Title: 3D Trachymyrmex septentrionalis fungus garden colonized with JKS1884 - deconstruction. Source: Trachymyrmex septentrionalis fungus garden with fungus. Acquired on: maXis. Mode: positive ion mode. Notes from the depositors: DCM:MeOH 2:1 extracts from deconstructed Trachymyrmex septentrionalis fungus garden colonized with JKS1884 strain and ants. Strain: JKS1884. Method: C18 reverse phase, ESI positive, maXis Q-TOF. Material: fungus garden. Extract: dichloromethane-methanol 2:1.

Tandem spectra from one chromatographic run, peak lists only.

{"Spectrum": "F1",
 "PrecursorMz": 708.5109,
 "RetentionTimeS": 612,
 "mz_array": [439.2011,440.2039,495.2637,496.2685,497.2738,551.3267,552.3301,553.3338,607.3898,608.3926,609.3995,663.4512,664.4571,665.4578],
 "intensity_array": [163,48,912,279,49,1000,370,66,888,352,82,506,240,56]}

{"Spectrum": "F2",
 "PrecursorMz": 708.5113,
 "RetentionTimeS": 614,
 "mz_array": [439.2017,440.2093,495.2647,496.2693,497.2707,551.3272,552.3322,553.3336,607.3900,608.3956,609.4008,663.4543,664.4579,665.4573],
 "intensity_array": [174,52,1000,283,45,963,393,75,766,323,93,402,205,53]}

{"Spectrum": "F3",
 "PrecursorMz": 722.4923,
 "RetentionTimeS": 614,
 "mz_array": [439.2005,495.2657,496.2692,551.3280,552.3315,607.3922,608.3939,663.4515,664.4553,685.4360,686.4377],
 "intensity_array": [100,567,153,518,204,361,158,167,77,1000,50]}

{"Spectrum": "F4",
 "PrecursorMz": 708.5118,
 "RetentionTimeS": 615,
 "mz_array": [383.1415,439.2013,440.2042,495.2654,496.2686,551.3293,552.3303,553.3350,607.3918,608.3945,609.3967,663.4556,664.4590,665.4587],
 "intensity_array": [41,169,53,990,309,1000,407,61,905,361,85,521,290,71]}

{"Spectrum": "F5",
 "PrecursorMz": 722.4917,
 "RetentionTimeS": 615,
 "mz_array": [439.2014,495.2664,496.2706,551.3288,552.3331,607.3919,608.3925,663.4556,664.4586,685.4355],
 "intensity_array": [84,400,139,451,131,295,130,164,56,1000]}

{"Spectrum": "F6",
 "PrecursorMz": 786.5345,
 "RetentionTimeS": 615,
 "mz_array": [122.0984,123.0939,124.0882,125.0845,495.2621,496.2688,551.3293,552.3324,607.3913,608.3934,663.4563,664.4594],
 "intensity_array": [55,250,1000,147,214,67,257,116,171,53,108,77]}

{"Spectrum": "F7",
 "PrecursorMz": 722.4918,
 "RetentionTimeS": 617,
 "mz_array": [495.2647,496.2686,551.3269,552.3339,607.3901,608.3939,663.4550,685.4358,686.4357],
 "intensity_array": [173,65,163,52,107,47,54,1000,48]}

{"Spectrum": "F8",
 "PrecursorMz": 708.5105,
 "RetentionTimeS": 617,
 "mz_array": [439.2040,440.2037,495.2654,496.2686,497.2693,551.3287,552.3320,553.3356,607.3909,608.3945,609.3977,663.4540,664.4591,665.4615],
 "intensity_array": [208,43,1000,297,58,953,316,63,677,306,82,359,199,44]}

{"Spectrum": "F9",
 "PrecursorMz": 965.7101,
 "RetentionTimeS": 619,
 "mz_array": [207.1005,317.2099,335.2256,445.2684,485.3560,525.3546,526.3614,557.3417,597.3665,598.3939,653.4697,654.4785,655.4265,667.4569,668.4682,669.4793,685.4700,686.4587,697.4680,707.4797,708.4898,725.4999,726.5056,737.4957,748.4916,749.4969,750.5045,819.5797,820.5831,837.5934,838.5886,839.5974,859.6233,877.6173,878.6183,965.7148],
 "intensity_array": [144,128,333,163,129,278,230,137,184,167,302,129,132,125,156,274,456,167,174,141,134,302,184,171,128,856,444,433,313,1000,604,301,141,618,271,398]}

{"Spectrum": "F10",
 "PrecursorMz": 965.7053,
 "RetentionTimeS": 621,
 "mz_array": [95.0880,207.0939,335.2196,389.2375,445.2509,469.2420,525.3499,557.3355,565.3859,584.3903,597.3974,635.4623,653.4781,667.4608,669.4688,685.4700,686.4825,697.4624,698.4736,707.4896,708.4948,709.5015,710.4985,725.4928,726.5022,749.4930,750.5055,819.5934,820.5808,837.5965,838.5940,839.5899,877.6275,878.6160,879.6390,965.7002],
 "intensity_array": [118,208,146,142,115,98,211,155,97,100,118,124,151,136,164,289,202,145,123,281,312,183,96,1000,263,495,228,288,187,722,364,131,123,96,127,181]}

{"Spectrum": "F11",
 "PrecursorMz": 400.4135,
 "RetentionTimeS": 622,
 "mz_array": [134.0991,176.0622,178.9842,265.1474,282.3139,283.3166,284.2962,284.3298,296.3312,300.3233,310.3285,314.3449,344.3509,398.2491,398.4431],
 "intensity_array": [51,44,50,55,1000,310,59,178,80,129,47,70,320,51,57]}

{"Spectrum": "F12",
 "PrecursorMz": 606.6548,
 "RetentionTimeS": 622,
 "mz_array": [173.0926,183.0560,233.2267,267.2664,282.2849,282.3127,283.3097,284.3303,285.2934,295.2949,296.3315,297.3327,300.2639,300.3212,310.3135,323.3291,324.3405,326.3830,328.3583,352.3929,356.3946,540.2635,604.4686,604.5887,604.6277,604.6852,606.6585],
 "intensity_array": [19,18,20,92,21,45,23,79,22,20,59,21,18,19,32,88,36,20,52,79,49,18,18,24,33,40,1000]}

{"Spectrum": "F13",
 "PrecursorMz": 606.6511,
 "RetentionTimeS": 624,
 "mz_array": [95.0841,191.0649,202.1777,244.2624,267.2686,268.2654,270.3145,281.2496,284.3272,285.3312,296.3359,304.9959,323.3305,324.3293,326.3824,328.3538,340.3976,350.3673,352.3507,352.3833,353.3829,356.3876,370.3702,524.7352,529.4514,576.6299,590.6458,591.5538,591.6581,604.4927,604.6521,606.6514],
 "intensity_array": [32,24,35,34,56,34,39,26,112,47,69,22,119,28,36,118,36,25,30,86,26,57,23,26,26,26,47,29,45,24,48,1000]}

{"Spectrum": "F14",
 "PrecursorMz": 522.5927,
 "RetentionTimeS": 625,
 "mz_array": [133.9763,140.1469,153.1642,186.1487,239.2334,256.2683,256.3020,267.2718,268.3000,270.3159,271.3032,282.3123,283.2587,295.3280,296.3298,312.3597,328.3578,340.3893,352.3547,353.3624,370.3660,381.4244,506.5724,520.4477,520.5786,522.5939],
 "intensity_array": [18,24,15,17,40,25,35,27,66,41,22,17,22,19,43,18,21,18,164,21,152,16,30,23,41,1000]}

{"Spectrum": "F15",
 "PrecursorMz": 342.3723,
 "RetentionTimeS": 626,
 "mz_array": [128.1439,142.1575,146.1584,184.1959,188.1969,198.2208,199.2232,216.2318,217.1078,226.2142,254.2838,255.2852,256.3030,272.2892,273.2977,274.3073,282.2625,282.3120,283.3160,297.3192,308.0810,308.3522,310.3405,340.3953],
 "intensity_array": [62,48,63,59,94,119,48,50,45,41,1000,324,58,296,86,41,61,185,155,53,55,42,55,337]}

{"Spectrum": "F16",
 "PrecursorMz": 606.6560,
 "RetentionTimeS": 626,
 "mz_array": [97.1014,251.1264,267.2661,268.2729,269.2860,282.2849,282.3133,286.2665,296.3260,299.3090,300.3315,310.3396,312.3665,323.3306,324.3518,325.0114,325.2030,326.3746,327.2339,338.3748,352.3929,353.4081,356.3889,438.1685,454.4993,545.4950,591.6094,604.6340,604.6723,606.6575],
 "intensity_array": [27,21,68,49,24,20,74,32,27,28,25,27,22,71,53,22,25,35,24,35,69,25,36,23,30,24,21,36,64,1000]}

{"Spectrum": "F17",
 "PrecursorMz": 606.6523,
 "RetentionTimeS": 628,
 "mz_array": [170.9678,181.1609,267.2226,267.2686,268.2786,270.3127,282.3163,284.3283,296.3273,297.3379,298.3499,300.3238,310.3478,323.2948,323.3352,328.3554,339.3840,340.3941,352.3942,353.3945,356.3800,588.6102,590.6527,604.4978,604.6746,606.6577],
 "intensity_array": [21,21,22,133,26,28,33,22,92,31,30,20,24,18,70,51,27,27,46,20,20,21,46,24,29,1000]}

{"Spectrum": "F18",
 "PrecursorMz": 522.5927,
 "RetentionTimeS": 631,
 "mz_array": [123.1151,125.0246,129.0733,137.1280,209.2012,239.2307,254.2773,256.3010,262.1282,266.2913,268.2945,270.2692,270.3128,271.3180,284.3319,296.3258,297.3324,300.3254,310.3020,310.3560,312.3624,328.3533,337.3602,344.3640,352.3585,352.3951,356.3925,370.3652,371.6855,432.7043,463.2653,506.5799,507.5550,519.3571,520.5789,522.5949],
 "intensity_array": [19,19,20,21,20,38,21,34,18,18,84,19,73,15,33,30,28,29,19,16,15,20,16,19,73,16,20,74,16,15,17,40,20,20,87,1000]}

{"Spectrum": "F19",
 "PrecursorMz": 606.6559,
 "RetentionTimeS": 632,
 "mz_array": [95.0918,97.1015,109.1039,206.0780,267.2692,273.2549,276.2732,284.3328,286.3159,296.3346,297.3481,300.2853,309.2440,323.2041,323.3288,324.3274,328.3575,329.2381,338.3778,340.3958,352.3942,353.4008,364.3888,370.3700,481.3202,588.6039,590.6605,604.4932,604.6779,606.6533],
 "intensity_array": [24,25,18,17,86,15,18,41,28,67,17,18,16,33,30,33,30,23,19,42,69,33,16,21,18,16,37,17,55,1000]}

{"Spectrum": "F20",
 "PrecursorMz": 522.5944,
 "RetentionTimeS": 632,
 "mz_array": [97.1014,152.1528,225.0719,239.2366,240.2427,244.2562,267.2710,268.2698,268.3001,270.3126,272.3157,273.2933,282.3169,284.3429,286.2694,291.1617,296.3252,300.3146,311.3152,323.3302,328.3629,334.3389,338.3700,352.3564,354.3777,370.3703,371.3629,415.8323,460.3076,490.4179,506.5081,520.2942,520.4500,520.5788,522.5923],
 "intensity_array": [25,21,23,77,49,23,33,59,85,76,20,29,37,59,19,23,34,29,19,27,26,44,23,90,37,113,30,20,23,19,21,24,20,83,1000]}

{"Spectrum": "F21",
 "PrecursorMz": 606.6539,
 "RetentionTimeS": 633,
 "mz_array": [111.1200,267.2625,270.3133,273.2860,282.3135,296.3324,310.1671,323.3332,324.3250,326.3796,327.2318,327.6541,328.3591,338.3764,352.2968,352.3842,356.3903,368.3773,564.9540,588.5308,590.6477,591.6633,603.6679,604.5011,604.5685,604.6264,604.6685,605.1413,606.6532],
 "intensity_array": [19,31,25,18,44,100,17,54,21,22,20,18,34,27,18,54,18,17,19,21,32,19,17,17,35,61,74,18,1000]}

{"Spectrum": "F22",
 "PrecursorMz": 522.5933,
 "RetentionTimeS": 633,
 "mz_array": [107.0495,133.9814,225.0503,225.2105,239.2357,248.1998,266.2459,266.2690,267.2645,268.2715,268.2968,270.3033,271.3102,282.3110,283.3141,284.3311,286.3452,296.3243,298.3062,300.3289,309.3163,323.3226,328.3576,337.1735,338.3779,352.3553,353.3531,354.3665,368.3994,370.3738,371.3615,481.2961,504.5081,506.5692,520.5669,522.5916],
 "intensity_array": [27,31,20,21,74,25,22,24,61,42,41,53,22,84,21,35,26,40,25,47,28,46,97,33,33,107,30,31,23,69,28,26,26,47,68,1000]}

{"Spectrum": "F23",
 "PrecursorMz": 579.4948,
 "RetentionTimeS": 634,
 "mz_array": [129.1267,155.1599,239.2347,258.2704,267.2636,268.2770,268.3014,270.3106,280.2579,282.2859,282.3264,283.2815,284.3391,294.2253,295.2978,296.3362,299.2971,300.3252,301.3264,304.3142,312.3672,322.3506,323.3189,324.3603,325.3610,326.3759,338.3750,352.3951,356.3828,384.3836,412.3018,463.3002,562.6260,576.6501,577.6395,579.4949],
 "intensity_array": [12,10,14,10,22,17,16,20,9,20,11,8,14,16,18,24,11,137,19,11,16,9,11,35,9,18,17,9,13,9,10,9,23,26,46,1000]}

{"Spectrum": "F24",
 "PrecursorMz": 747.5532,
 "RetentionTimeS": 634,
 "mz_array": [337.2311,367.1878,389.2449,405.3066,431.2911,432.3000,433.2478,433.3051,434.3113,435.3172,449.2551,451.2764,451.3192,452.3206,474.3075,491.3124,492.3169,493.3249,505.3353,506.3316,510.3274,519.3299,520.3531,524.3158,533.3551,575.4189,576.4144,595.4195,617.4197,618.4139,729.5404,730.5485,747.5511],
 "intensity_array": [77,66,55,40,46,44,65,1000,387,85,43,46,47,53,42,42,556,188,249,161,53,50,53,151,76,84,51,44,52,78,43,49,424]}

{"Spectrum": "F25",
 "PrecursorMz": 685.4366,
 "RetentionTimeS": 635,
 "mz_array": [163.1205,201.1183,219.0995,279.1581,306.1503,307.1899,313.2784,377.3152,378.3149,431.2940,615.4941,616.5078,617.5061,619.3834,683.5930,685.4366],
 "intensity_array": [52,39,36,33,58,48,61,74,44,67,328,123,41,33,36,1000]}

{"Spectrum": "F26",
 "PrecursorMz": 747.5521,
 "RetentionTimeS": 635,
 "mz_array": [319.2232,337.2321,367.1849,433.3059,434.3093,435.3184,449.2617,492.3192,493.3244,494.3235,505.3266,506.3365,510.3262,519.3430,524.3085,533.3610,576.4113,617.4152,618.4135,747.5513],
 "intensity_array": [44,52,55,1000,313,50,68,364,127,51,244,98,77,44,71,45,65,93,55,244]}

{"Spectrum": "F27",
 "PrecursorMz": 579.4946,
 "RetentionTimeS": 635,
 "mz_array": [145.1001,177.0529,179.0079,217.2386,239.2373,253.1507,256.3141,265.2499,267.2612,268.2954,270.3101,282.2789,295.2986,296.3039,296.3342,297.3403,300.3252,310.3432,324.3568,326.3624,327.3845,338.3823,352.3997,368.3811,409.4671,426.4620,490.0831,541.4975,562.5153,562.5897,563.6309,576.6367,577.5758,577.6569,579.4949],
 "intensity_array": [8,19,9,8,11,10,10,9,12,18,32,19,19,10,21,15,131,21,31,18,13,22,14,8,8,19,8,9,10,8,8,30,12,19,1000]}

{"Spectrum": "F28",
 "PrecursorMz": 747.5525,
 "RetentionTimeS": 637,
 "mz_array": [207.0990,319.2248,433.3070,434.3109,492.3207,505.3303,617.4178,618.4212,619.4214,747.5520],
 "intensity_array": [59,46,1000,240,92,57,505,190,43,141]}

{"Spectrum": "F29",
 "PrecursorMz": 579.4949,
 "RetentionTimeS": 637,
 "mz_array": [178.0498,216.2110,249.2675,260.0030,267.2741,270.3092,271.3127,282.2703,284.3332,286.3521,295.3013,296.3319,298.3504,300.3271,301.3286,312.3700,323.3340,324.3633,326.3737,328.3542,338.3704,352.3361,352.3883,356.3929,384.4194,411.3050,426.4680,492.5431,562.5356,562.6201,563.0287,564.6396,576.6082,576.6534,577.6505,579.4964],
 "intensity_array": [8,11,8,8,14,9,18,21,31,9,9,23,11,75,31,10,9,38,17,23,15,8,14,19,16,16,14,10,11,22,9,14,9,25,11,1000]}

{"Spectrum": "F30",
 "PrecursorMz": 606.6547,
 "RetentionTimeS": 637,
 "mz_array": [95.0854,173.1307,267.2737,282.3156,284.3235,296.3294,297.3448,301.3239,312.2963,312.3654,323.1998,323.3270,324.3342,326.3723,328.3622,329.3511,352.3528,352.3877,353.3545,356.3889,359.1701,385.4211,478.5479,590.6622,604.4952,604.6362,606.6523],
 "intensity_array": [32,22,76,27,35,97,25,19,21,19,22,107,76,27,57,24,37,67,18,25,20,23,18,47,20,85,1000]}

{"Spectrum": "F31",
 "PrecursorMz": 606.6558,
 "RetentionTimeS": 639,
 "mz_array": [141.1275,199.1388,218.1293,239.2337,267.2689,268.2720,282.2726,282.3164,283.3070,284.3363,285.2982,285.3385,296.3292,297.3310,298.3495,300.3234,323.1997,323.3304,324.3340,328.3542,329.3514,338.3786,340.3913,352.3854,353.3944,356.3857,370.3519,437.3254,565.6347,590.6528,591.6229,591.6667,603.4172,604.6195,604.6760,606.6536],
 "intensity_array": [21,18,20,17,74,20,20,45,21,22,16,21,41,20,36,36,17,169,50,44,18,20,65,76,29,23,19,25,17,17,29,24,19,45,32,1000]}

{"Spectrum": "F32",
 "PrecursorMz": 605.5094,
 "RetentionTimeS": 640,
 "mz_array": [114.0465,267.2674,268.2785,268.2992,271.3180,282.3044,283.3251,284.3302,285.3369,296.3302,299.3136,323.3311,324.3378,326.3817,328.3514,340.3907,352.3869,354.3594,356.3885,370.3650,553.0308,590.6360,590.6703,603.4141,605.5106],
 "intensity_array": [24,71,33,30,25,27,25,38,59,107,29,95,46,45,31,34,96,25,53,39,30,40,59,80,1000]}

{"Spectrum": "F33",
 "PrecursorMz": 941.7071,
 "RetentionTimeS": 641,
 "mz_array": [181.0509,247.1290,317.2043,335.2168,449.2794,461.3565,541.3964,542.3952,611.4633,629.4807,656.4896,671.5055,683.4818,684.4989,685.4844,701.4923,702.5031,711.5132,713.5001,735.5362,740.5832,741.5810,765.5266,766.5332,781.5222,824.6111,835.6011,836.6095,837.6193,853.6217,854.6199,855.6232,905.6845,923.6916,924.7095,941.7062],
 "intensity_array": [110,107,125,255,133,102,144,96,96,170,107,126,175,139,132,325,171,118,262,96,92,91,388,401,109,108,502,299,98,1000,597,151,98,147,92,188]}

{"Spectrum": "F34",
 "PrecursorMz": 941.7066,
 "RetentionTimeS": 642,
 "mz_array": [223.0913,240.0528,317.2096,335.2157,377.2662,449.2841,487.2582,505.3483,533.3635,541.3861,549.3738,597.3833,600.4238,611.4637,629.4747,669.4697,671.4800,683.4899,684.4867,701.4954,702.4988,713.4932,725.5222,740.5921,741.5349,741.5938,753.5440,765.5303,766.5319,835.6088,837.6110,853.6177,854.6357,855.6199,924.6891,941.7015],
 "intensity_array": [158,139,133,273,143,165,133,155,249,305,134,135,137,147,194,146,164,166,218,523,179,255,134,185,319,152,166,512,314,411,142,1000,474,224,202,197]}

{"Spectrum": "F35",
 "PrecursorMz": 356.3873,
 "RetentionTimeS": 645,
 "mz_array": [202.2099,226.2540,227.2542,228.2599,354.4091],
 "intensity_array": [42,44,45,55,1000]}

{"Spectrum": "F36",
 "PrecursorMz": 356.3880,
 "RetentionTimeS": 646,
 "mz_array": [134.0242,226.2528,244.2624,338.3891,340.3582,354.4099],
 "intensity_array": [41,81,104,46,41,1000]}

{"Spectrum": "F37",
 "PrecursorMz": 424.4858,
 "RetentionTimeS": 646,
 "mz_array": [142.1255,172.2093,185.0204,200.2430,211.0933,254.2798,256.3013,272.2543,272.2917,273.3047,282.3383,283.3192,300.3243,301.3265,312.3523,313.3148,338.3817,382.4315,424.4857],
 "intensity_array": [15,22,18,19,16,49,29,17,126,21,17,21,175,22,13,15,25,14,1000]}

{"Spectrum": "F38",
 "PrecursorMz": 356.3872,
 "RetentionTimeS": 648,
 "mz_array": [244.2713,256.3004,272.2861,310.3448,338.3697,354.4097,356.3918],
 "intensity_array": [46,46,41,65,80,1000,144]}

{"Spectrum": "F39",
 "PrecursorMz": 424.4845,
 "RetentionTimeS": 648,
 "mz_array": [140.1477,153.0951,156.9550,172.2111,200.2316,226.2523,254.2881,256.3007,257.3203,272.2950,273.2873,282.3147,285.3453,292.9642,300.3231,301.2634,301.3273,302.3212,308.3076,324.3645,353.3750,422.4724,424.4853],
 "intensity_array": [16,14,19,38,26,15,30,49,15,94,20,25,18,15,186,14,47,17,15,15,16,19,1000]}

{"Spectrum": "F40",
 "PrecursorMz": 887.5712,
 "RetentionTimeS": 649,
 "mz_array": [102.1325,197.0769,283.0150,417.2213,473.2214,503.3690,533.2387,561.4971,798.6298,827.5762,887.5648],
 "intensity_array": [35,35,57,35,33,33,39,31,45,66,1000]}
